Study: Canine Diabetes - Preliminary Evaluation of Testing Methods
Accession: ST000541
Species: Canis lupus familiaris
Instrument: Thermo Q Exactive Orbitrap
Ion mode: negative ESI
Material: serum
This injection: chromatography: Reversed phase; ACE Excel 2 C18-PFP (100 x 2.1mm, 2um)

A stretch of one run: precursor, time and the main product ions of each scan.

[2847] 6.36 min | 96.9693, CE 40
m/z	Abund (%)
78.9585	100.0
96.9691	16.3

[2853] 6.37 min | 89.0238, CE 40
m/z	Abund (%)
60.9924	100.0

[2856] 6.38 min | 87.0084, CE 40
m/z	Abund (%)
87.0083	100.0
79.1047	5.3

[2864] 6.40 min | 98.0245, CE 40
m/z	Abund (%)
78.9585	100.0
98.0246	16.9

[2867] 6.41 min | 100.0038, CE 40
m/z	Abund (%)
72.9925	100.0
100.0038	5.4

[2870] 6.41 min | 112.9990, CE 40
m/z	Abund (%)
68.9952	100.0

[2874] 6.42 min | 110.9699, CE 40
m/z	Abund (%)
68.0136	100.0
67.0297	63.7
65.9980	62.3
110.9699	56.3
83.0253	43.3

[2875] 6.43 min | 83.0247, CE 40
m/z	Abund (%)
83.0247	100.0
68.0009	2.0

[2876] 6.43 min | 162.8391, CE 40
m/z	Abund (%)
162.8391	100.0
118.9929	34.0
80.1283	6.4
60.4988	6.2
62.1531	6.1
62.5758	6.1
75.5366	5.4

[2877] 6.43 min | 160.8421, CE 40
m/z	Abund (%)
160.8423	100.0
73.0289	5.1
71.0135	5.0
132.9812	4.9
103.9200	4.7
59.0131	4.7
89.0238	4.2
106.9435	3.6
88.0927	3.3
141.8351	3.0

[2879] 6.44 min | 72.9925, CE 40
m/z	Abund (%)
72.9925	100.0
57.8809	1.1

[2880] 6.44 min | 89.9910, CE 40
m/z	Abund (%)
60.9924	100.0
89.9911	5.6
61.9958	4.2

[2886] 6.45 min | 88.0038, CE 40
m/z	Abund (%)
60.9924	100.0
88.0037	14.3
65.9442	4.0
55.0372	4.0

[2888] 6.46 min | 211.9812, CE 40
m/z	Abund (%)
72.9927	100.0
88.9879	15.7
92.0881	8.4
74.9710	8.1
176.0488	8.0

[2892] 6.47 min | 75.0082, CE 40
m/z	Abund (%)
75.0083	100.0
72.9925	5.1
65.9987	1.1
54.9150	1.1

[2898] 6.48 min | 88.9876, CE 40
m/z	Abund (%)
60.9925	100.0
88.9876	64.5

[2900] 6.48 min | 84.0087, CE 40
m/z	Abund (%)
84.0087	100.0
68.0009	69.6
73.0629	37.7

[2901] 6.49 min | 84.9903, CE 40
m/z	Abund (%)
57.9928	100.0

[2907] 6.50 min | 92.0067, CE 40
m/z	Abund (%)
65.0139	100.0
62.9969	2.8

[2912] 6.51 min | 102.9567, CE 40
m/z	Abund (%)
59.0131	100.0
74.9615	2.1
75.0085	2.1

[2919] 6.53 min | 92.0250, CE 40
m/z	Abund (%)
65.0139	100.0
92.0249	14.3
72.9925	2.3

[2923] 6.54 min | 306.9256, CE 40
m/z	Abund (%)
144.9456	100.0
90.9711	26.3
216.9305	14.3

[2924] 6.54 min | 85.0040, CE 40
m/z	Abund (%)
85.0039	100.0
57.9928	7.0

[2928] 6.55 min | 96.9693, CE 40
m/z	Abund (%)
78.9585	100.0
96.9691	16.7

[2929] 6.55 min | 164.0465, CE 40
m/z	Abund (%)
136.9325	100.0
96.9695	42.2
108.9374	30.5
78.9584	28.8

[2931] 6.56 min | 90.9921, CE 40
m/z	Abund (%)
65.0139	100.0
62.9968	42.6
90.9921	30.8
60.9924	29.3
72.9926	28.0

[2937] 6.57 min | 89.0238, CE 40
m/z	Abund (%)
60.9925	100.0

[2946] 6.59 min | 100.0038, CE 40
m/z	Abund (%)
72.9925	100.0
100.0037	7.1

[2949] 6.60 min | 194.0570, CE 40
m/z	Abund (%)
58.2744	100.0
179.1714	84.3
79.4047	83.4
120.7136	81.5
74.0453	81.2
57.9415	80.7
50.8408	77.1
105.2418	75.2

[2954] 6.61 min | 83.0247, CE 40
m/z	Abund (%)
83.0247	100.0
68.0010	2.4

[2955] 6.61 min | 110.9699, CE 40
m/z	Abund (%)
68.0135	100.0
65.9980	77.2
61.9109	36.3

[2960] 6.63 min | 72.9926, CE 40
m/z	Abund (%)
72.9926	100.0
52.0744	1.1

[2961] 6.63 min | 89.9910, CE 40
m/z	Abund (%)
60.9924	100.0
89.9911	5.6
61.9958	4.6

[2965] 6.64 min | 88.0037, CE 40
m/z	Abund (%)
60.9924	100.0
88.0037	9.1
69.2466	4.6
71.4794	4.6

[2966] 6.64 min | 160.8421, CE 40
m/z	Abund (%)
160.8423	100.0
73.0289	6.0
59.0133	3.4
104.9861	3.2
71.0135	2.6
130.9496	2.4

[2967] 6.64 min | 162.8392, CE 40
m/z	Abund (%)
162.8391	100.0
118.9927	25.5
72.9923	2.9
118.0395	2.6

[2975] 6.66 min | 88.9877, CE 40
m/z	Abund (%)
60.9924	100.0
88.9876	63.3

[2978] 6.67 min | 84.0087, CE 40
m/z	Abund (%)
68.0011	100.0
84.0087	81.1
69.0170	49.0

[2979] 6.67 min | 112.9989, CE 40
m/z	Abund (%)
68.9952	100.0

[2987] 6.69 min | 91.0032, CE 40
m/z	Abund (%)
65.0139	100.0
62.9967	91.9
60.9926	81.0
72.9927	72.2
61.9960	61.3
78.9801	39.5
67.9214	37.0

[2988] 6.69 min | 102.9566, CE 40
m/z	Abund (%)
59.0132	100.0
74.9613	7.5
75.0083	2.7

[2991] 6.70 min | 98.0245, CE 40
m/z	Abund (%)
78.9586	100.0
98.0245	19.0

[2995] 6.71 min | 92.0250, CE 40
m/z	Abund (%)
65.0138	100.0
92.0252	14.6

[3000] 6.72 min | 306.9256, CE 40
m/z	Abund (%)
144.9456	100.0
90.9710	34.3
216.9305	16.7

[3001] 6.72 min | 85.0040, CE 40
m/z	Abund (%)
85.0039	100.0
57.9927	5.5

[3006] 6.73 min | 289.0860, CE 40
m/z	Abund (%)
184.3939	100.0
166.5869	99.2
84.0087	98.3
210.8367	94.5
203.5205	91.8
185.2017	90.7
77.8461	85.3
51.1086	77.2
65.2355	74.9

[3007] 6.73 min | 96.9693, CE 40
m/z	Abund (%)
78.9585	100.0
96.9691	16.4

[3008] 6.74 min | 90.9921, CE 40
m/z	Abund (%)
72.9927	100.0
65.0141	54.2
90.9921	49.0
60.9927	41.5
62.9968	37.5

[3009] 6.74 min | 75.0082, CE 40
m/z	Abund (%)
75.0083	100.0
72.9926	3.0
54.6485	1.0

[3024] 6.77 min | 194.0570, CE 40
m/z	Abund (%)
92.0807	100.0
91.1752	99.7
84.2811	95.7
63.9544	95.4
137.9580	93.1
62.4392	89.9
54.4431	89.8
59.2011	86.6
129.6421	85.4
76.7945	85.1
68.5155	83.7
82.8473	83.5
60.8681	82.9
138.2894	82.4
51.0903	74.8

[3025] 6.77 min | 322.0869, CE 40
m/z	Abund (%)
174.0388	100.0
235.0543	87.1
148.0233	33.4
160.9169	21.0
106.9435	17.9
67.9519	17.9
253.9295	16.7
269.1116	15.7

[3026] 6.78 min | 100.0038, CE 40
m/z	Abund (%)
72.9926	100.0
100.0037	7.7

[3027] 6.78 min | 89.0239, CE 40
m/z	Abund (%)
60.9924	100.0

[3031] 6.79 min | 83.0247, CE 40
m/z	Abund (%)
83.0247	100.0
68.0011	2.0

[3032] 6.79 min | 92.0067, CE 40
m/z	Abund (%)
65.0139	100.0

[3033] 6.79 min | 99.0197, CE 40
m/z	Abund (%)
72.9927	100.0
99.0198	15.9
55.0295	3.8

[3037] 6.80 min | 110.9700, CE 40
m/z	Abund (%)
68.0136	100.0
67.0296	35.9
66.0342	33.8
65.9979	32.7

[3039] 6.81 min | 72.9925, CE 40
m/z	Abund (%)
72.9926	100.0
51.9364	1.3

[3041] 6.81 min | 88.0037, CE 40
m/z	Abund (%)
60.9925	100.0
88.0038	19.5
54.6355	5.7
64.8600	5.3
51.9687	4.8

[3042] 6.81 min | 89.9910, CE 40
m/z	Abund (%)
60.9924	100.0
89.9911	5.6
61.9958	4.1

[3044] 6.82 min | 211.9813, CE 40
m/z	Abund (%)
72.9926	100.0
88.9880	16.5
92.0874	14.6
53.0220	13.6

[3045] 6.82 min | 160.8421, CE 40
m/z	Abund (%)
160.8423	100.0
73.0290	10.4
59.0132	4.7
104.9862	4.5
71.0133	3.9
56.9911	2.4

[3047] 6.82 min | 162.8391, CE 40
m/z	Abund (%)
162.8391	100.0
118.9931	19.3
91.0296	2.9
94.9810	2.9
104.8562	2.9
140.8963	2.4
139.9424	2.3

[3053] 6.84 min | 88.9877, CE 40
m/z	Abund (%)
60.9924	100.0
88.9876	68.6

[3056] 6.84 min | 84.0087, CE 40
m/z	Abund (%)
68.0011	100.0

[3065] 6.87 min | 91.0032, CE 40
m/z	Abund (%)
65.0139	100.0
62.9967	52.9

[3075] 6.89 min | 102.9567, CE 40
m/z	Abund (%)
59.0133	100.0
74.9615	2.8

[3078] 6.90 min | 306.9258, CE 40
m/z	Abund (%)
144.9456	100.0
90.9710	29.9
216.9310	13.3
135.0314	5.7

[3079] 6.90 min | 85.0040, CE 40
m/z	Abund (%)
85.0039	100.0
57.9928	5.2

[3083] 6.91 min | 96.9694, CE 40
m/z	Abund (%)
78.9585	100.0
96.9691	16.5

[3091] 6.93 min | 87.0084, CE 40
m/z	Abund (%)
87.0083	100.0
76.9034	5.3
73.1641	5.3

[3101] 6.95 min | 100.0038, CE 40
m/z	Abund (%)
72.9925	100.0
100.0037	10.5

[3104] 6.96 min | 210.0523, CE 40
m/z	Abund (%)
143.6935	100.0
199.4873	99.4
80.1072	98.9
56.7771	90.2
55.3694	87.6

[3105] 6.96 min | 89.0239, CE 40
m/z	Abund (%)
60.9925	100.0
89.0242	4.1
